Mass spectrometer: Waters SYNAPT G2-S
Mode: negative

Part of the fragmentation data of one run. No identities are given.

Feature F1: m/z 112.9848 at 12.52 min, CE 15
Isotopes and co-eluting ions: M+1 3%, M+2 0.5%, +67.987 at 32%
strong (>30%): 62.0534 64.8843 79.0499 94.0739 97.8765 99.9267 105.0498 109.0236
medium (5-30%): 61.9166 65.9893 99.0381 99.0548

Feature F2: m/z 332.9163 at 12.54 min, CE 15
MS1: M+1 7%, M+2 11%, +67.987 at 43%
strong (>30%): 112.9841 154.0084 178.0531 185.0953 209.0235 216.9939

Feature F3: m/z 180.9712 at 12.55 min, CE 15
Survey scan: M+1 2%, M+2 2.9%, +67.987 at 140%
strong (>30%): 65.2057 109.0167 119.0516

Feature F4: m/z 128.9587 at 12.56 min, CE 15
strong (>30%): 85.9336 97.9292

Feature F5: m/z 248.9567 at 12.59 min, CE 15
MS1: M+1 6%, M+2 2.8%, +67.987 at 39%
strong (>30%): 93.0348 208.0909
medium (5-30%): 139.0905 160.9563

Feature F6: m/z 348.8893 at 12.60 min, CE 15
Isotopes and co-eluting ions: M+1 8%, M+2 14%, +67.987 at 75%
strong (>30%): 112.9851 138.9700 181.9895 186.0787 216.9686 226.1060 305.0743

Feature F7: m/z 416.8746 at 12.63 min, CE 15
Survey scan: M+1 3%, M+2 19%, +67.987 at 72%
strong (>30%): 112.9843
medium (5-30%): 128.9458 133.0992 178.0110 315.2505 331.1279 356.1869 375.3004 408.4644

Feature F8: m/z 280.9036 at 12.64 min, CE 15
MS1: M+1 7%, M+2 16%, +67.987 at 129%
strong (>30%): 154.0003 159.8911 204.9458 214.1681 235.0944 249.0522

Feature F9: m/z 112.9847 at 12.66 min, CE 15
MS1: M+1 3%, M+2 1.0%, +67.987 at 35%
strong (>30%): 50.3387 52.3391 52.4189 54.5583 55.2781 55.6848 61.0262 61.8710 67.1146 70.9093 73.2535 76.3638 85.6440 92.1870 104.2397 107.5223
medium (5-30%): 57.1278 85.7463

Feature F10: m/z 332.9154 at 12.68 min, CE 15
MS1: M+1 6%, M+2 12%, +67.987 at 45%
strong (>30%): 112.9839 188.1181
medium (5-30%): 61.0296 156.1884 221.0770 271.9953 287.1096

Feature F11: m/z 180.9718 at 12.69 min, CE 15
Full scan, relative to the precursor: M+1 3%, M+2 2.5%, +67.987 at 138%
strong (>30%): 79.9575 96.9711 140.9133

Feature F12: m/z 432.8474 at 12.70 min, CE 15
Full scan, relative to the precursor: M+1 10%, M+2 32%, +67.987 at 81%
strong (>30%): 112.9847
medium (5-30%): 100.9341 112.9895 113.9888 157.0397 161.9117 218.0305 219.9772 252.9836 272.9841 274.8387

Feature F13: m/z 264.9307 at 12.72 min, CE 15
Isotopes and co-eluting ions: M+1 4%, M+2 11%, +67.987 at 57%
strong (>30%): 65.0420 66.8850 80.0562 81.9530 82.0856 104.0633 140.8241 145.8132 155.1756 165.8067 177.1123 183.1179 186.0889 214.1575 231.9570 238.8817
medium (5-30%): 65.9150 68.0132 89.0571 99.9232 109.0368 142.8637 153.0075 155.8301 174.2256 183.1933 196.0463 203.1975 205.9350 221.7658 223.2541 232.8782 236.1964 239.7394

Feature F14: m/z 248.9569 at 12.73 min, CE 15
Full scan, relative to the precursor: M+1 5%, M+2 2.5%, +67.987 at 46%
strong (>30%): 74.9623 150.0044 150.0287 155.0615 161.0445 161.9965 178.9660 236.0854

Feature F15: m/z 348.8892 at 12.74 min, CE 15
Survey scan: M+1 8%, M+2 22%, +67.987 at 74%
strong (>30%): 100.9347 112.9848 253.0887 305.1774
medium (5-30%): 100.9235 101.0598 113.9912 128.0322 146.9396 203.8992 217.0615 223.0711 237.0841 240.0848 250.9907 266.9518

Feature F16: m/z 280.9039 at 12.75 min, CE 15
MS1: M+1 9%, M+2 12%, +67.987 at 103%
strong (>30%): 109.9329 112.9854 116.9248 209.0587 219.0937 265.0836

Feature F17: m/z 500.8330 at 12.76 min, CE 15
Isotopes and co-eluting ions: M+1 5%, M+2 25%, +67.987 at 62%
strong (>30%): 112.9850
medium (5-30%): 68.0124 97.9480 98.9387 100.9334 124.0130 143.0113 180.9678 248.9559 332.0721 384.1074 385.9654 415.1944

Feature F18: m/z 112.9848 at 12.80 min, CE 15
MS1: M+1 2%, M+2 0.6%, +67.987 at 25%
strong (>30%): 52.0661 93.0453 99.9266 110.8941
medium (5-30%): 58.9274 108.9504

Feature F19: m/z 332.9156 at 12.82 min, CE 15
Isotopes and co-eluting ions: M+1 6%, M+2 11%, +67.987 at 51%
strong (>30%): 116.9309 133.9518 165.0299 173.0739 257.0584 274.0289
medium (5-30%): 112.9819 167.0314

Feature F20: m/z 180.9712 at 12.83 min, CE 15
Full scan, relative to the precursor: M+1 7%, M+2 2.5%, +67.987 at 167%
strong (>30%): 119.0515 163.0488

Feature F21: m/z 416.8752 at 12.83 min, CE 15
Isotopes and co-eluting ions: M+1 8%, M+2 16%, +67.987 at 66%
strong (>30%): 112.9859 136.9847
medium (5-30%): 106.9245 110.9102 140.9430 159.9846 180.9702 222.8704 231.9775

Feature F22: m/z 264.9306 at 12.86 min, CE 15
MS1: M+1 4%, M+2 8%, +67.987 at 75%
strong (>30%): 58.9226 81.0404 125.9289 129.8259 166.1535 209.1939 224.8519 230.0740
medium (5-30%): 54.0011 60.0413 79.9447 84.9946 89.8629 93.8720 96.8969 98.9423 105.0341 116.9268 129.9664 146.9591 159.0454 163.2121 164.0287 164.0787 167.8250 173.9637 191.8935 196.0403 205.7932 207.9774 213.7906 216.0334 229.2015 234.1463 247.8158 251.8346

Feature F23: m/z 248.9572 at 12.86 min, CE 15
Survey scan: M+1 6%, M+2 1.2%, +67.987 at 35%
strong (>30%): 146.0362 166.9930 170.0074 186.0731 192.2274 199.1986 207.0295 207.1345
medium (5-30%): 121.0299 133.0184 142.9697 206.9288 206.9356 214.9559

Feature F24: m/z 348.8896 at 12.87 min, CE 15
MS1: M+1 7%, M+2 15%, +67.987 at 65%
strong (>30%): 76.0946 99.9245 112.9831 124.1365 193.0680 260.0395 265.1452 311.0288 320.3878

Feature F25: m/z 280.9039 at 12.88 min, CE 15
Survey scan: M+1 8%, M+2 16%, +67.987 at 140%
strong (>30%): 90.0217 141.0884 180.0021 204.9493 219.9319

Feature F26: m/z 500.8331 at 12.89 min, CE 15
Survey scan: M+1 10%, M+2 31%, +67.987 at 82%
strong (>30%): 112.9835 112.9866
medium (5-30%): 81.1038 129.0170 166.9456 180.9762 199.8487 204.9868 213.9976 308.9503 315.2571 332.9076 342.0427 343.0679 365.1837 371.0943 458.2538

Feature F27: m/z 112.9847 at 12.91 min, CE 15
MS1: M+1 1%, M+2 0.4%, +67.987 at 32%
strong (>30%): 60.0308 74.9282 98.8926 107.0693

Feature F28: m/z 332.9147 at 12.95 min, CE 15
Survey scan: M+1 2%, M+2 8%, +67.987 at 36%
strong (>30%): 81.0336 112.9836 165.1288 213.9883 243.9035 255.9680 268.9881

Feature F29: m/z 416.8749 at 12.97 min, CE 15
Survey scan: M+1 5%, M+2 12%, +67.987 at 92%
strong (>30%): 99.9240 102.9343 112.9810 112.9868 113.9865 151.0361 177.1151 339.9802 370.1759 401.1800
medium (5-30%): 138.8973

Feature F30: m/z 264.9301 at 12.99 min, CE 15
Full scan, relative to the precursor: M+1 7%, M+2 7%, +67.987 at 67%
strong (>30%): 50.9245 58.9909 60.9459 63.9657 64.8922 66.8980 69.8995 79.0633 103.0073 112.9502 112.9850 117.0113 129.1121 162.1782 165.9782 168.1086 176.1940 181.0631 182.9846 193.0832 200.8735 206.1246 220.0479 222.0864 232.0284 236.1097 240.2091 245.7640 253.7909 262.7097
